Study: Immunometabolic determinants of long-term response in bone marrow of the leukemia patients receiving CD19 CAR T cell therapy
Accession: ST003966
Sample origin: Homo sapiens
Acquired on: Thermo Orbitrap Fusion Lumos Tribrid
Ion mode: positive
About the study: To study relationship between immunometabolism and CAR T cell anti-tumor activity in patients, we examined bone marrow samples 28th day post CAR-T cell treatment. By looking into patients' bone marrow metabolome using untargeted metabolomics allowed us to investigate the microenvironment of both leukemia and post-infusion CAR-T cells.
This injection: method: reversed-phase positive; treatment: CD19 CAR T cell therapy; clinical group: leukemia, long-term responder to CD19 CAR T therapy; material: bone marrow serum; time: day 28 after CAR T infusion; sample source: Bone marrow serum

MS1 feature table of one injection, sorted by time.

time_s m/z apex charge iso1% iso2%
542 255.1955 1.2e6 - - -
542 124.0868 8.4e5 - - -
543 398.3266 5.3e6 1 25 -
543 593.3564 4.1e6 1 25 -
543 465.2846 3.4e6 1 28 -
543 505.2775 2.9e6 1 32 -
543 311.1856 2.8e6 - - -
543 480.3449 2.6e6 1 27 -
543 500.3219 1.4e6 - - -
543 822.5786 9.4e5 - - -
543 331.0023 2.2e6 - - -
543 251.0002 1.2e6 - - -
543 171.1380 1.0e6 - - -
543 252.9972 7.7e5 - - -
545 516.3168 5.4e6 1 30 -
545 305.2478 4.0e6 1 19 -
545 554.3453 2.3e6 1 32 -
545 521.2723 2.2e6 1 31 -
545 140.9857 2.0e6 - - -
545 362.2174 1.7e6 1 25 -
545 555.2100 1.1e6 - - -
545 442.3192 9.3e5 - - -
545 556.2095 8.7e5 - - -
545 573.3426 7.2e5 - - -
545 172.1696 2.1e6 - - -
545 778.5517 1.6e6 1 40 -
545 178.2882 1.5e6 - - -
545 705.4868 8.4e5 2 68 -
545 390.2489 8.0e5 - - -
546 378.2405 2.1e6 1 22 -
546 683.4736 7.8e5 2 71 -
546 262.2530 7.7e5 - - -
546 734.5260 1.9e6 1 48 -
546 330.3368 1.3e6 - - -
546 548.3713 1.2e6 - - -
547 661.4606 7.4e5 2 89 -
548 690.4997 2.8e6 1 41 14
548 448.3424 1.4e6 - - -
548 537.3795 1.3e6 1 24 -
548 559.3924 1.1e6 - - -
